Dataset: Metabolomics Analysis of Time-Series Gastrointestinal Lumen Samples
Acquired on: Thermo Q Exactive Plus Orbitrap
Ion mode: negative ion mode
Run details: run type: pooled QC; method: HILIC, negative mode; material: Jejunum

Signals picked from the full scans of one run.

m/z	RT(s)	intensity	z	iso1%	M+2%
206.995	82	2.9e5	-	-	-
171.065	82	1.9e5	-	-	-
101.023	82	1.2e5	-	-	-
81.295	82	9.8e4	-	-	-
367.011	82	2.7e5	-	-	-
299.918	82	2.0e5	-	-	-
256.191	82	1.8e5	-	-	-
229.143	82	1.6e5	-	-	-
183.011	82	1.1e5	-	-	-
233.044	82	1.1e5	-	-	-
225.012	82	1.1e5	-	-	-
154.024	82	1.0e5	-	-	-
134.893	83	2.5e5	-	-	-
283.109	83	1.9e5	-	-	-
331.048	83	1.8e5	-	-	-
77.791	83	1.4e5	-	-	-
349.091	83	1.3e5	1	23	-
172.990	83	1.2e5	-	-	-
379.154	83	1.1e5	-	-	-
272.022	83	9.9e4	-	-	-
127.038	83	6.5e5	-	-	-
221.044	83	3.2e5	1	9	-
275.022	83	2.5e5	-	-	-
303.017	83	2.0e5	-	-	-
284.222	83	1.2e5	-	-	-
181.013	83	1.1e5	-	-	-
221.901	83	9.4e4	-	-	-
212.001	84	6.4e5	-	-	-
273.043	84	5.2e5	-	-	-
144.922	84	5.0e5	-	-	-
372.110	84	3.6e5	1	17	-
183.065	84	1.9e5	-	-	-
577.064	84	1.8e5	-	-	-
171.830	84	1.6e5	-	-	-
288.017	84	1.5e5	1	32	-
133.990	84	1.5e5	-	-	-
215.018	84	1.3e5	-	-	-
115.038	84	1.2e5	-	-	-
299.022	84	1.2e5	-	-	-
160.934	84	1.1e5	-	-	-
604.042	84	9.6e4	-	-	-
169.832	84	3.1e5	-	-	-
103.758	84	3.0e5	-	-	-
167.835	84	2.7e5	-	-	-
383.006	84	2.0e5	-	-	-
103.760	84	1.4e5	-	-	-
161.023	84	1.2e5	-	-	-
115.919	84	5.4e5	-	-	-
61.987	84	4.4e5	-	-	-
101.932	84	2.7e5	-	-	-
409.058	84	2.0e5	1	20	-
335.076	84	1.6e5	-	-	-
245.000	84	1.3e5	-	-	-
307.081	84	1.3e5	-	-	-
153.867	84	1.2e5	-	-	-
471.168	84	1.1e5	-	-	-
153.021	84	1.1e5	-	-	-
295.081	84	9.5e4	-	-	-
173.008	85	6.3e5	-	-	-
112.984	85	6.1e5	-	-	-
111.007	85	4.4e5	-	-	-
215.127	85	4.3e5	-	-	-
99.007	85	4.3e5	-	-	-
193.049	85	3.4e5	1	11	-
506.041	85	2.7e5	1	31	-
85.028	85	2.6e5	-	-	-
125.059	85	2.6e5	-	-	-
236.003	85	2.6e5	-	-	-
534.072	85	2.3e5	1	29	-
270.991	85	2.0e5	-	-	-
71.012	85	1.6e5	-	-	-
489.015	85	1.5e5	-	-	-
287.001	85	1.5e5	-	-	-
300.920	85	1.5e5	-	-	-
416.191	85	1.3e5	-	-	-
283.136	85	1.2e5	-	-	-
60.543	85	1.2e5	-	-	-
140.984	85	9.8e4	-	-	-
83.012	85	9.5e4	-	-	-
275.999	85	5.2e5	1	14	9
369.027	85	3.9e5	-	-	-
116.927	85	2.6e5	-	-	-
320.991	85	2.5e5	-	-	-
278.152	85	2.0e5	-	-	-
457.152	85	1.6e5	-	-	-
370.095	85	1.3e5	-	-	-
98.937	85	1.1e5	-	-	-
369.172	86	4.8e5	1	21	-
321.027	86	4.7e5	-	-	-
368.079	86	3.9e5	1	14	-
154.997	86	3.8e5	-	-	-
431.136	86	2.7e5	-	-	-
249.075	86	1.6e5	-	-	-
200.091	86	1.6e5	-	-	-
197.806	86	1.5e5	-	-	-
152.985	86	2.1e5	-	-	-
205.016	86	1.9e5	-	-	-
217.016	86	1.6e5	-	-	-
447.058	86	9.7e4	-	-	-
113.059	87	4.0e5	-	-	-
137.023	87	3.3e5	-	-	-
535.308	87	3.1e5	1	38	-
115.919	87	5.1e5	-	-	-
100.959	87	3.8e5	-	-	-
349.091	87	1.8e5	1	19	-
143.033	87	1.3e5	-	-	-
304.996	87	9.4e4	-	-	-
131.070	88	5.3e5	1	6	-
284.022	88	4.2e5	1	11	-
465.320	88	1.3e5	-	-	-
410.228	88	1.0e5	-	-	-
264.136	88	9.3e4	-	-	-
439.068	88	3.3e5	1	22	-
179.033	88	2.4e5	1	11	-
564.083	88	1.9e5	-	-	-
202.016	88	1.8e5	-	-	-
317.113	88	1.6e5	-	-	-
260.006	88	1.5e5	-	-	-
307.157	88	1.3e5	-	-	-
519.025	88	1.3e5	1	24	-
196.009	88	1.2e5	-	-	-
397.204	88	1.2e5	-	-	-
393.063	89	5.1e5	-	-	-
236.006	89	2.7e5	-	-	-
290.102	89	1.9e5	-	-	-
165.018	89	3.8e5	1	10	-
483.013	89	2.4e5	-	-	-
125.095	89	1.4e5	-	-	-
291.016	89	1.3e5	-	-	-
121.028	89	1.3e5	-	-	-
427.214	89	9.8e4	-	-	-
455.246	90	4.8e5	1	28	-
79.956	90	4.8e5	-	-	-
318.903	90	4.6e5	-	-	-
427.177	90	3.9e5	1	31	-
316.906	90	3.4e5	-	-	-
191.000	90	3.2e5	-	-	-
435.058	90	3.0e5	-	-	-
320.900	90	2.5e5	-	-	-
169.049	90	1.9e5	-	-	-
389.090	90	1.8e5	-	-	-
297.999	90	1.6e5	-	-	-
233.102	90	1.6e5	-	-	-
190.964	90	1.4e5	-	-	-
136.861	90	1.4e5	-	-	-
347.043	90	9.4e4	-	-	-
503.030	90	6.9e5	1	21	-
96.958	90	6.3e5	-	-	-
329.232	90	5.9e5	-	-	-
423.074	90	4.7e5	-	-	-
252.008	90	3.6e5	-	-	-
65.013	90	3.0e5	-	-	-
243.086	90	2.8e5	-	-	-
188.985	90	2.1e5	-	-	-
182.044	90	1.8e5	-	-	-
211.060	90	1.6e5	-	-	-
185.080	91	4.2e5	-	-	-
513.287	91	2.5e5	-	-	-
266.017	91	2.4e5	-	-	-
177.039	91	2.0e5	-	-	-
597.270	91	1.8e5	-	-	-
239.996	91	1.7e5	-	-	-
159.065	91	1.6e5	-	-	-
393.118	91	1.5e5	-	-	-
335.112	91	1.4e5	-	-	-
441.284	91	1.2e5	-	-	-
495.331	91	1.1e5	-	-	-
319.081	91	1.0e5	-	-	-
551.303	91	6.1e5	1	30	-
399.183	91	5.3e5	-	-	-
515.303	91	5.2e5	-	-	-
132.866	91	4.8e5	-	-	-
469.224	91	4.8e5	-	-	-
234.076	91	3.6e5	-	-	-
331.129	91	3.0e5	1	14	-
153.054	91	2.9e5	-	-	-
223.060	91	2.6e5	-	-	-
129.018	91	1.6e5	-	-	-
99.007	91	1.6e5	-	-	-
210.076	91	1.6e5	-	-	-
280.123	91	1.5e5	-	-	-
511.326	91	1.5e5	-	-	-
307.081	91	1.4e5	-	-	-
567.298	91	1.2e5	-	-	-
257.066	91	1.1e5	-	-	-
493.315	91	9.6e4	-	-	-
255.113	92	4.9e5	1	15	-
181.049	92	3.3e5	-	-	-
207.011	92	2.7e5	-	-	-
297.123	92	1.9e5	1	21	-
160.840	92	1.5e5	-	-	-
413.198	92	1.3e5	-	-	-
253.133	92	1.2e5	-	-	-
145.049	92	1.0e5	-	-	-
134.863	92	3.2e5	-	-	-
287.055	92	1.6e5	-	-	-
162.837	92	1.4e5	-	-	-
235.996	92	2.1e5	-	-	-
211.046	92	2.0e5	-	-	-
213.050	92	1.8e5	-	-	-
